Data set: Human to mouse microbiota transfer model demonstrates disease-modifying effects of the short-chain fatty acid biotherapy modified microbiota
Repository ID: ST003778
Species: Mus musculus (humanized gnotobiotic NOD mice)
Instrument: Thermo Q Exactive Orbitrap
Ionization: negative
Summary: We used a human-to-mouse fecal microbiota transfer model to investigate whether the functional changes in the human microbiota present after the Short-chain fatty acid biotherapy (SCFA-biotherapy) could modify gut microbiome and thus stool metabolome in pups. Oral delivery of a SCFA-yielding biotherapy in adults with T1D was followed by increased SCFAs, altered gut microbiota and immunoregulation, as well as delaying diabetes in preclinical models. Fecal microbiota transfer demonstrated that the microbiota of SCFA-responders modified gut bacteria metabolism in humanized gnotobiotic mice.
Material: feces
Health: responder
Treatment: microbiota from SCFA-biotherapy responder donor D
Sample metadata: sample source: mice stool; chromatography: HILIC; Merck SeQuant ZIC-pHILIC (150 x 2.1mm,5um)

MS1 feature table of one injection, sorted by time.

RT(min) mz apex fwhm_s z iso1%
8.61 142.0331 5.5e5 15 - -
8.61 116.0504 3.9e5 12 - -
8.61 292.0498 3.5e5 28 - -
8.61 391.1178 3.3e5 21 - -
8.61 336.1683 3.1e5 11 - -
8.63 132.0666 2.6e6 15 - -
8.63 339.1203 4.8e5 26 - -
8.63 278.0883 4.2e5 16 - -
8.63 540.2557 3.3e5 10 - -
8.63 365.0892 3.0e5 17 - -
8.63 459.1139 2.8e5 10 - -
8.65 128.0352 2.0e6 18 - -
8.65 317.1139 7.6e5 30 - -
8.65 290.0673 6.6e5 19 - -
8.65 367.1251 6.2e5 15 - -
8.65 240.0991 4.8e5 23 - -
8.65 295.0822 4.6e5 46 - -
8.65 233.0556 4.5e5 14 - -
8.65 217.0355 3.8e5 17 - -
8.65 123.0451 3.5e5 8 - -
8.65 269.6244 3.4e5 6 - -
8.65 291.0712 3.1e5 18 - -
8.65 394.1918 2.8e5 20 - -
8.66 210.0408 3.4e5 18 - -
8.66 258.0704 3.3e5 10 - -
8.66 251.1034 3.3e5 45 - -
8.66 404.1749 3.0e5 12 - -
8.68 142.0509 2.6e6 41 - -
8.68 287.0926 2.0e6 14 - -
8.68 163.0399 1.5e6 15 - -
8.68 247.0390 6.7e5 13 - -
8.68 359.1457 4.1e5 102 - -
8.68 379.1230 4.0e5 11 - -
8.68 557.1421 4.0e5 24 - -
8.68 334.1134 2.8e5 16 - -
8.69 139.0400 1.6e6 21 - -
8.69 262.0390 6.6e5 23 - -
8.69 238.0360 4.7e5 14 - -
8.69 430.1825 3.8e5 38 - -
8.69 291.1092 3.5e5 25 - -
8.69 393.1301 3.0e5 14 - -
8.69 349.2022 2.8e5 7 - -
8.71 157.0506 9.2e5 16 - -
8.71 186.0230 5.1e5 15 - -
8.71 212.1040 4.7e5 18 - -
8.72 191.0019 1.7e6 12 - -
8.72 298.0913 1.5e6 16 - -
8.72 323.1614 5.0e5 16 - -
8.72 134.0471 4.8e5 22 - -
8.72 220.1185 4.6e5 15 - -
8.72 249.0617 4.4e5 29 - -
8.72 236.0404 4.3e5 7 - -
8.72 243.1071 3.9e5 23 - -
8.72 182.0822 3.6e5 25 - -
8.72 223.0723 3.0e5 21 - -
8.74 244.1298 1.1e6 49 - -
8.74 162.0772 1.1e6 15 - -
8.74 198.0408 7.5e5 38 - -
8.74 204.0337 7.1e5 35 - -
8.74 177.0677 5.0e5 24 - -
8.74 156.0775 4.5e5 14 - -
8.74 320.0779 3.5e5 16 - -
8.75 153.0390 5.3e5 15 - -
8.75 199.0806 3.3e5 18 - -
8.75 219.1753 2.9e5 19 - -
8.77 202.0438 4.6e5 15 - -
8.77 296.0774 3.8e5 15 - -
8.77 253.0357 3.3e5 44 - -
8.77 117.0192 3.2e5 11 - -
8.77 321.1089 3.0e5 10 - -
8.77 397.1637 2.9e5 14 - -
8.77 335.1371 2.9e5 9 - -
8.78 276.1098 1.3e6 17 - -
8.78 251.0773 1.1e6 21 - -
8.78 443.1780 3.7e5 25 - -
8.78 160.0403 3.2e5 14 - -
8.80 206.0459 3.0e6 14 1 14
8.80 179.0826 9.5e5 17 - -
8.80 328.0708 6.8e5 14 - -
8.80 170.0821 6.6e5 34 - -
8.80 223.1089 4.5e5 19 - -
8.80 161.0700 4.0e5 9 - -
8.80 215.1289 3.8e5 10 - -
8.80 315.1208 3.4e5 10 - -
8.80 218.0128 2.9e5 9 - -
8.80 315.0677 2.9e5 13 - -
8.81 124.0403 2.8e6 136 - -
8.81 347.1460 1.8e6 60 1 20
8.81 149.0719 8.1e5 21 - -
8.81 217.0829 6.2e5 28 - -
8.81 324.0731 3.2e5 5 - -
8.83 175.0247 2.4e6 14 - -
8.83 202.0291 1.2e6 15 - -
8.83 273.1098 5.4e5 26 - -
8.83 179.0186 5.2e5 19 - -
8.83 167.0348 3.4e5 13 - -
8.83 131.0349 3.4e5 28 - -
8.83 191.0925 2.8e5 29 - -
8.84 331.1023 1.2e6 24 - -
8.84 205.0175 9.3e5 14 - -
8.84 160.0074 6.5e5 15 - -
8.84 182.9969 6.1e5 15 - -
8.84 443.0904 5.9e5 19 2 57
8.84 307.1033 5.2e5 32 - -
8.84 398.1433 3.7e5 17 - -
8.84 195.0661 3.6e5 63 - -
8.84 135.0563 2.8e5 8 - -
8.86 153.0193 1.9e6 13 - -
8.86 283.1415 1.8e6 49 - -
8.86 119.0501 5.4e5 15 - -
8.86 234.0773 4.1e5 15 - -
8.86 401.1080 3.9e5 22 - -
8.86 462.2091 3.3e5 23 - -
8.86 233.5503 3.1e5 7 - -
8.86 404.1741 3.1e5 9 - -
8.87 113.0243 2.0e6 20 - -
8.87 276.0872 4.2e5 32 - -
8.87 207.0663 4.0e5 25 - -
8.87 215.0666 3.6e5 68 - -
8.87 415.1235 3.4e5 20 - -
8.87 317.0336 3.2e5 17 - -
8.87 317.1970 3.1e5 12 - -
8.87 137.0243 2.8e5 15 - -
8.89 428.0850 2.6e6 17 2 48
8.89 188.0563 1.3e6 25 - -
8.89 281.0662 1.2e6 15 - -
8.89 99.0450 9.9e5 21 - -
8.89 857.1774 9.4e5 16 1 45
8.89 358.1138 9.2e5 22 - -
8.89 355.1502 7.8e5 36 - -
8.89 260.0233 7.2e5 18 - -
8.89 366.1187 3.3e5 23 - -
8.90 219.0510 1.4e6 29 - -
8.90 161.0594 5.8e5 17 - -
8.90 329.1146 4.2e5 14 - -
8.90 194.0821 3.4e5 14 - -
8.90 454.1360 3.0e5 9 - -
8.90 887.1874 2.9e5 5 - -
8.90 108.0454 2.8e5 6 - -
8.92 163.0499 9.6e5 18 - -
8.92 341.1336 8.0e5 30 - -
8.92 299.0765 4.9e5 51 - -
8.92 213.0600 4.0e5 15 - -
8.92 279.0981 3.6e5 7 - -
8.92 221.0238 3.1e5 15 - -
8.93 289.0931 2.9e6 28 - -
8.93 157.0141 1.9e6 17 - -
8.93 117.0557 9.1e5 40 - -
8.93 222.0970 3.0e5 15 - -
8.93 449.1082 3.0e5 10 - -
8.93 236.0232 2.9e5 10 - -
8.95 155.0350 9.7e5 34 - -
8.95 235.1190 3.8e5 54 - -
8.96 255.0987 2.1e6 15 - -
8.96 298.1065 1.3e6 15 - -
8.96 264.0182 6.4e5 15 - -
8.96 197.0819 4.6e5 54 - -
8.96 351.0390 3.3e5 28 - -
8.96 250.0389 3.2e5 16 - -
8.98 254.1143 8.0e5 14 - -
8.98 261.0621 7.8e5 37 - -
8.98 346.1142 6.1e5 17 - -
8.98 203.0925 4.8e5 99 - -
8.98 316.0829 4.1e5 28 - -
8.98 290.0971 3.6e5 15 - -
8.98 122.0611 3.5e5 31 - -
8.98 377.1031 2.9e5 17 - -
8.99 183.0661 2.9e6 19 - -
8.99 185.0455 2.6e6 17 1 12
8.99 233.0666 2.5e6 49 - -
8.99 145.0658 1.1e6 15 - -
8.99 329.0869 5.2e5 22 - -
8.99 421.1330 5.0e5 20 - -
8.99 304.0826 4.4e5 24 - -
9.01 382.1618 2.1e6 25 - -
9.01 322.0926 1.0e6 16 - -
9.01 229.0981 9.0e5 20 - -
9.01 109.0293 8.7e5 15 - -
9.01 232.0284 8.1e5 71 - -
9.01 827.1670 7.4e5 20 1 50
9.01 283.0461 3.6e5 60 - -
9.01 365.1349 2.8e5 8 - -
9.02 229.0366 3.1e6 18 1 9
9.02 266.0666 1.2e6 48 - -
9.02 437.1556 5.5e5 29 - -
9.02 258.1554 4.3e5 34 - -
9.02 413.1076 3.2e5 20 - -
9.02 117.0193 3.0e5 12 - -
9.02 143.0713 3.0e5 28 - -
9.02 279.1350 2.9e5 15 - -
9.02 355.1031 2.8e5 5 - -
9.02 256.0938 2.8e5 7 - -
9.04 232.1190 1.1e6 17 - -
9.04 517.3164 5.2e5 28 - -
9.04 179.0575 3.4e5 21 - -
9.04 413.1579 3.3e5 41 - -
9.05 147.0662 2.3e6 32 - -
9.05 314.1236 7.3e5 43 - -
9.05 235.0713 3.7e5 77 - -
9.05 426.1499 2.8e5 8 - -
9.05 185.0931 2.8e5 15 - -
9.07 330.1147 2.5e6 21 - -
9.07 184.0437 2.0e6 16 - -
9.07 325.1398 5.5e5 46 - -
9.07 258.0613 5.1e5 25 - -
9.07 153.0559 3.4e5 65 - -
9.07 360.1289 3.2e5 13 - -
9.08 208.0003 2.1e6 14 1 21
9.08 413.0802 2.0e6 18 2 42
9.08 267.1100 1.0e6 16 - -
9.08 166.0538 7.4e5 14 - -
9.08 129.0193 6.8e5 16 - -
9.08 130.0509 6.1e5 33 - -
9.08 156.0488 4.6e5 15 - -
9.08 153.0669 4.0e5 54 - -
9.08 150.0422 3.6e5 15 - -
9.08 306.0973 3.4e5 18 - -
9.08 211.0474 3.2e5 12 - -
9.08 563.1406 3.1e5 9 - -
9.08 130.0872 2.8e5 34 - -
9.10 208.9926 1.4e6 14 - -
9.10 209.0818 6.7e5 14 - -
9.10 357.0984 4.0e5 15 - -
9.10 306.1823 3.6e5 20 - -
9.10 245.1141 2.8e5 5 - -
9.11 262.0831 2.3e6 16 - -
9.11 243.0878 1.7e6 34 - -
9.11 230.0290 1.1e6 17 - -
9.11 330.6158 9.4e5 20 - -
9.11 177.0768 4.6e5 35 - -
9.11 195.0554 4.1e5 12 - -
9.11 415.1720 3.5e5 44 - -
9.11 228.0515 3.1e5 26 - -
9.11 333.0285 3.0e5 13 - -
9.11 313.1398 2.8e5 7 - -
9.13 187.1087 1.7e6 25 - -
9.13 150.0559 1.1e6 39 - -
9.13 222.0777 8.5e5 20 - -
9.13 376.1515 5.0e5 72 - -
9.13 216.0599 5.0e5 18 - -
9.13 276.0991 3.9e5 21 - -
9.13 403.1236 3.8e5 25 - -
9.13 202.0437 3.4e5 13 - -
9.13 265.0384 3.4e5 15 - -
9.13 359.1243 3.3e5 8 - -
9.13 317.0843 3.1e5 19 - -
9.13 557.1438 2.8e5 22 - -
9.14 166.0510 1.0e6 19 - -
9.14 202.1083 6.7e5 52 - -
9.14 356.0986 3.8e5 49 - -
9.14 285.0407 3.3e5 16 - -
9.14 809.3930 3.1e5 19 - -
9.16 234.0628 2.4e6 16 - -
9.16 148.0767 1.4e6 16 - -
9.16 205.0353 7.7e5 15 - -
9.16 347.1245 7.7e5 28 - -
9.16 247.0283 7.6e5 15 - -
9.16 294.1462 6.0e5 25 - -
9.16 120.0454 5.7e5 17 - -
9.16 349.2019 4.6e5 61 - -
9.16 414.0834 3.9e5 20 - -
9.16 219.7405 3.5e5 16 - -
9.16 295.0816 3.5e5 20 - -
9.16 370.1626 3.4e5 16 - -
9.16 249.0615 3.1e5 19 - -
9.17 156.0302 1.1e6 19 - -
9.17 139.0036 2.8e5 19 - -
9.19 256.1303 5.8e5 17 - -
9.19 391.1183 4.8e5 29 - -
9.19 178.0873 4.5e5 20 - -
9.19 178.0179 3.4e5 13 - -
9.19 344.0773 3.1e5 24 - -
9.19 357.1670 3.0e5 15 - -
9.19 301.1054 2.8e5 7 - -
9.20 221.0126 1.8e6 13 - -
9.20 303.0724 1.3e6 29 - -
9.20 211.0281 9.7e5 15 - -
9.20 348.1293 3.8e5 39 - -
9.20 174.1134 3.1e5 27 - -
9.20 174.0972 3.0e5 28 - -
9.22 263.0343 7.2e5 15 - -
9.22 537.1238 4.1e5 18 - -
9.22 174.0560 3.7e5 11 - -
9.22 404.6960 3.3e5 22 - -
9.22 252.0335 2.9e5 11 - -
9.25 175.0247 1.8e6 15 - -
9.25 191.0019 1.2e6 13 - -
9.25 343.0714 1.0e6 24 - -
9.25 169.0617 7.9e5 22 - -
9.25 305.1608 5.9e5 141 - -
9.25 280.0949 4.3e5 24 - -
9.25 268.0590 3.9e5 14 - -
9.25 349.1394 3.7e5 11 - -
9.25 296.0772 2.9e5 11 - -
9.26 191.0560 1.6e6 26 - -
9.26 175.0611 1.3e6 39 - -
9.26 455.1401 1.1e6 18 - -
9.26 251.0232 7.8e5 13 - -
9.26 390.0498 4.7e5 15 - -
9.26 112.0403 4.5e5 53 - -
9.26 183.0489 3.9e5 13 - -
9.26 162.0771 3.6e5 23 - -
9.26 306.1200 3.5e5 24 - -
9.26 261.0872 3.4e5 22 - -
9.26 237.0414 3.2e5 23 - -
9.26 282.0442 3.0e5 12 - -
9.28 114.0559 1.7e6 22 - -
9.28 404.1958 1.1e6 19 1 31
9.28 371.2184 8.5e5 47 - -
9.28 218.0666 8.3e5 33 - -
9.28 248.0566 5.8e5 17 - -
9.28 284.1265 5.7e5 18 - -
9.28 432.1223 4.5e5 25 - -
9.30 184.0615 2.1e6 19 - -
9.30 377.1564 1.2e6 45 - -
9.30 204.0337 6.9e5 24 - -
9.30 185.1057 5.0e5 36 - -
9.30 174.0408 3.1e5 26 - -
9.31 134.0472 2.2e6 15 - -
9.31 222.9739 1.7e6 12 - -
9.31 210.0408 8.9e5 13 - -
9.31 267.0983 3.8e5 34 - -
9.31 216.0777 3.7e5 17 - -
9.31 305.1160 3.6e5 32 - -
9.31 123.0325 3.4e5 29 - -
9.31 456.1453 3.1e5 15 - -
9.31 282.0618 3.0e5 21 - -
9.33 138.0560 1.4e6 17 - -
9.33 236.1039 1.1e6 19 - -
9.33 293.0667 3.3e5 16 - -
9.33 339.0716 2.9e5 16 - -
9.34 238.0832 2.0e6 16 - -
9.34 335.0606 5.7e5 14 - -
9.34 97.0294 3.2e5 21 - -
9.36 190.0179 2.3e6 17 - -
9.36 208.0615 1.0e6 24 - -
9.36 165.0667 9.1e5 28 - -
9.36 332.0986 7.6e5 28 - -
9.37 173.0454 2.5e6 30 - -
9.37 266.1032 9.7e5 18 - -
9.37 121.0582 9.1e5 11 - -
9.37 116.0716 7.7e5 21 - -
9.37 407.1126 5.7e5 24 - -
9.37 370.1134 4.8e5 28 - -
9.37 303.1444 3.8e5 15 - -
9.39 174.0771 2.0e6 55 - -
9.39 371.0764 9.2e5 10 - -
9.39 227.0230 3.8e5 16 - -
9.39 267.1353 3.8e5 40 - -
9.39 357.1206 3.1e5 13 - -
9.39 293.0883 3.1e5 29 - -
9.39 288.0545 2.9e5 13 - -
9.40 333.0808 6.1e5 18 - -
9.40 249.0983 5.2e5 39 - -
9.40 242.2205 2.8e5 29 - -
9.42 101.0242 8.3e5 59 - -
9.42 345.1310 5.1e5 33 - -
9.42 316.0342 3.9e5 8 - -
9.42 252.0991 3.7e5 23 - -
9.42 178.0508 3.1e5 21 - -
9.43 213.0516 1.1e6 19 - -
9.43 273.0616 1.1e6 23 - -
9.43 153.0376 6.1e5 13 - -
9.43 225.0404 5.9e5 16 - -
9.43 229.0176 4.3e5 21 - -
9.43 283.0668 2.7e5 15 - -
9.45 144.0665 1.1e6 30 - -
9.45 267.0474 1.0e6 18 - -
9.45 271.0942 3.1e5 20 - -
9.46 332.0777 2.9e6 16 - -
9.46 204.0512 1.8e6 23 - -
9.46 275.0710 1.3e6 17 - -
9.46 252.0542 7.2e5 15 - -
9.46 184.0727 6.2e5 17 - -
9.46 123.0563 4.3e5 38 - -
9.46 159.0774 3.3e5 20 - -
9.46 105.0014 3.2e5 16 - -
9.48 126.0196 2.3e6 17 - -
9.48 282.1102 7.0e5 58 - -
9.48 381.1306 5.5e5 51 - -
9.48 368.1202 4.1e5 18 - -
9.48 394.1139 3.4e5 20 - -
9.48 334.1402 3.1e5 7 - -
9.48 262.0388 3.0e5 15 - -
9.48 147.0571 3.0e5 15 - -
9.48 317.0334 2.9e5 12 - -
9.48 191.0924 2.8e5 16 - -
9.49 323.1370 2.0e6 30 1 20
9.49 213.0880 1.3e6 21 - -
9.49 123.0451 1.1e6 18 - -
9.49 201.0516 9.8e5 18 - -
9.49 240.0279 8.4e5 14 - -
9.49 358.1133 7.5e5 23 - -
9.49 285.0615 7.1e5 48 - -
9.49 167.0348 6.9e5 20 - -
9.49 281.1139 5.4e5 54 - -
9.49 214.1197 4.6e5 19 - -
9.49 180.0334 3.6e5 34 - -
9.49 364.0875 3.1e5 6 - -
9.49 300.0722 2.8e5 28 - -
